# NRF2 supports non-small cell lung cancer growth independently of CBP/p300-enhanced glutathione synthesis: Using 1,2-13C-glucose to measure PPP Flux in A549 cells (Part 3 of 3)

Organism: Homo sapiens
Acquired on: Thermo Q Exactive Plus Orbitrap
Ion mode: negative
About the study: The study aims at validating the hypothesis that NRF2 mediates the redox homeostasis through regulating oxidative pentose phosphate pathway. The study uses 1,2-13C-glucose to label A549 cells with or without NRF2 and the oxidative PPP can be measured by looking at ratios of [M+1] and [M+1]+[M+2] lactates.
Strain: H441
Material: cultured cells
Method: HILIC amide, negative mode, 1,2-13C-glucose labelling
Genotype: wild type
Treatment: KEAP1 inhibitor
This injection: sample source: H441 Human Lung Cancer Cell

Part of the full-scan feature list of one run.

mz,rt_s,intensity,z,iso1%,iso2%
136.023,287,1.5e6,-,-,-
202.071,287,1.5e6,-,-,-
762.086,287,1.3e6,-,-,-
71.013,287,1.3e6,-,-,-
117.009,287,1.1e6,-,-,-
763.089,287,1.1e6,-,-,-
547.077,287,7.4e5,1,56,-
664.611,287,6.7e5,1,66,39
400.033,287,5.2e5,-,-,-
119.034,287,4.5e5,-,-,-
234.913,287,3.6e5,-,-,-
189.051,287,3.6e5,-,-,-
60.007,287,3.1e5,-,-,-
663.106,287,5.1e6,-,-,-
135.029,287,1.8e6,1,13,19
196.054,287,1.7e6,-,-,-
171.040,287,1.2e6,-,-,-
199.001,287,6.9e5,-,-,-
72.992,287,6.5e5,-,-,-
663.607,287,6.1e5,-,-,-
662.604,287,3.7e5,-,-,-
195.050,287,4.6e6,-,-,-
544.067,287,4.4e6,1,54,29
543.064,287,4.4e6,-,-,-
666.116,287,4.2e6,1,60,33
149.008,287,4.0e6,1,5,-
198.983,287,1.9e6,-,-,-
398.026,287,1.7e6,1,13,-
760.079,287,1.5e6,-,-,-
304.062,287,1.2e6,1,18,9
133.008,287,1.1e6,-,-,-
165.040,287,1.0e6,-,-,-
166.043,287,1.0e6,-,-,-
156.981,287,6.4e5,-,-,-
765.096,287,6.1e5,-,-,-
147.029,287,6.0e5,-,-,-
133.006,287,4.5e5,-,-,-
145.013,287,4.3e5,-,-,-
377.066,287,3.6e5,-,-,-
181.044,287,3.5e5,-,-,-
422.088,287,3.5e5,-,-,-
134.046,288,3.1e6,-,-,-
71.013,288,1.3e6,-,-,-
132.963,288,1.2e6,-,-,-
142.019,288,1.1e6,-,-,-
353.030,288,8.1e5,-,-,-
233.078,288,7.6e5,-,-,-
179.019,288,6.9e5,-,-,-
131.034,288,3.0e5,-,-,-
263.027,288,2.9e5,-,-,-
89.023,288,4.4e6,-,-,-
232.031,288,1.1e6,1,24,24
172.957,288,7.2e5,-,-,-
121.040,288,4.5e5,-,-,-
317.099,288,4.6e6,1,15,11
133.008,288,1.0e6,-,-,-
415.077,288,6.2e5,-,-,-
308.056,288,3.7e5,-,-,-
133.062,289,1.1e6,-,-,-
352.046,289,8.0e5,-,-,-
431.044,289,4.1e5,-,-,-
114.932,289,2.1e6,-,-,-
535.037,289,1.4e6,1,20,-
196.074,289,1.0e6,-,-,-
613.140,289,7.8e5,1,43,-
388.066,289,7.5e5,-,-,-
113.935,289,4.6e5,-,-,-
168.042,289,4.3e5,-,-,-
231.027,289,4.0e5,-,-,-
617.154,289,3.4e5,1,52,-
404.033,289,3.0e5,-,-,-
537.044,289,1.1e6,1,39,19
322.045,289,1.1e6,1,32,23
615.147,289,4.8e5,1,56,-
225.099,289,3.6e5,-,-,-
291.084,289,3.1e5,-,-,-
390.072,289,3.0e5,-,-,-
566.123,289,2.3e6,1,23,16
282.558,289,1.5e6,2,24,-
160.910,289,3.4e5,-,-,-
336.888,289,3.0e5,-,-,-
196.894,290,5.0e6,-,-,-
337.035,290,1.9e6,1,14,8
142.019,290,1.4e6,-,-,-
307.115,290,9.4e5,1,14,-
314.906,290,6.3e5,-,-,-
73.028,290,6.0e5,-,-,-
197.894,290,5.9e5,-,-,-
268.916,290,5.5e5,-,-,-
192.022,290,4.6e5,-,-,-
324.973,290,3.9e5,-,-,-
388.055,290,3.2e5,-,-,-
303.083,290,1.7e6,1,16,20
254.900,290,1.6e6,-,-,-
193.026,290,1.3e6,1,14,-
310.957,290,7.4e5,-,-,-
210.991,290,6.0e5,-,-,-
235.056,290,5.4e5,-,-,-
314.971,290,5.1e5,-,-,-
326.980,290,4.6e5,-,-,-
359.006,290,3.3e5,-,-,-
158.911,290,3.1e5,-,-,-
143.020,290,3.0e5,-,-,-
254.959,290,2.9e5,-,-,-
194.905,290,2.9e5,-,-,-
325.035,290,1.5e6,-,-,-
256.907,290,1.4e6,1,12,-
312.964,290,1.3e6,-,-,-
225.008,290,6.1e5,-,-,-
229.083,290,3.6e5,-,-,-
138.970,290,3.4e5,-,-,-
127.000,291,4.1e6,-,-,-
91.030,291,1.6e6,-,-,-
342.975,291,1.0e6,-,-,-
132.965,291,9.8e5,-,-,-
117.018,291,9.0e5,-,-,-
265.043,291,6.6e5,-,-,-
487.100,291,6.4e5,1,30,-
340.968,291,6.1e5,-,-,-
223.020,291,5.3e5,-,-,-
344.981,291,4.3e5,-,-,-
116.042,291,3.2e5,-,-,-
61.017,291,5.0e6,-,-,-
284.911,291,9.0e5,-,-,-
547.121,291,7.3e5,1,37,19
286.918,291,6.3e5,-,-,-
491.049,291,5.3e5,-,-,-
432.985,291,5.3e5,-,-,-
291.971,291,4.3e5,-,-,-
489.042,291,4.2e5,-,-,-
521.059,291,4.1e5,-,-,-
125.899,291,3.7e5,-,-,-
372.985,291,3.6e5,-,-,-
292.974,291,3.1e5,-,-,-
266.900,291,2.7e6,1,12,-
324.964,291,2.6e6,-,-,-
268.907,291,2.0e6,1,10,-
352.968,291,1.9e6,-,-,-
322.957,291,1.5e6,1,15,-
326.971,291,1.1e6,-,-,-
356.981,291,9.9e5,-,-,-
503.048,291,8.5e5,-,-,-
178.884,291,8.3e5,-,-,-
501.042,291,8.0e5,-,-,-
519.052,291,4.6e5,-,-,-
415.063,291,3.8e5,-,-,-
236.947,291,3.3e5,-,-,-
336.964,292,5.0e6,1,9,-
334.958,292,2.8e6,1,14,-
354.975,292,2.3e6,1,13,-
134.046,292,2.0e6,-,-,-
338.971,292,1.8e6,-,-,-
148.963,292,1.1e6,-,-,-
150.970,292,8.7e5,-,-,-
246.941,292,5.9e5,-,-,-
248.948,292,4.2e5,-,-,-
61.017,292,4.7e6,-,-,-
201.051,292,3.1e5,-,-,-
98.955,292,4.5e6,-,-,-
284.960,292,4.3e6,-,-,-
252.942,292,3.8e6,1,7,6
254.949,292,3.4e6,-,-,-
114.055,292,2.0e6,-,-,-
431.027,292,8.7e5,-,-,-
459.057,292,5.9e5,-,-,-
244.952,292,4.6e5,-,-,-
433.034,292,2.9e5,-,-,-
457.050,292,7.0e5,-,-,-
296.969,292,4.9e5,-,-,-
402.995,292,4.8e5,-,-,-
591.043,292,4.6e5,-,-,-
225.003,292,4.5e5,-,-,-
246.959,292,4.0e5,-,-,-
429.032,292,3.8e5,-,-,-
592.047,292,3.5e5,-,-,-
246.932,292,3.0e5,-,-,-
571.068,293,4.8e6,1,37,18
261.020,293,3.8e6,1,9,12
445.053,293,2.6e6,1,32,15
566.051,293,2.2e6,-,-,-
565.048,293,2.1e6,-,-,-
271.057,293,2.0e6,1,13,-
212.971,293,1.0e6,-,-,-
63.007,293,8.5e5,-,-,-
195.926,293,8.0e5,-,-,-
589.037,293,8.0e5,-,-,-
63.118,293,6.0e5,-,-,-
216.918,293,5.1e5,-,-,-
63.230,293,4.4e5,-,-,-
178.921,293,3.7e5,-,-,-
163.051,293,3.3e5,-,-,-
403.998,293,2.9e5,-,-,-
289.068,293,4.8e6,1,11,5
97.958,293,1.7e6,-,-,-
174.937,293,1.6e6,-,-,-
196.885,293,7.1e5,-,-,-
79.956,293,4.5e5,-,-,-
178.962,293,3.5e5,-,-,-
219.062,293,3.4e5,-,-,-
448.063,293,3.4e5,-,-,-
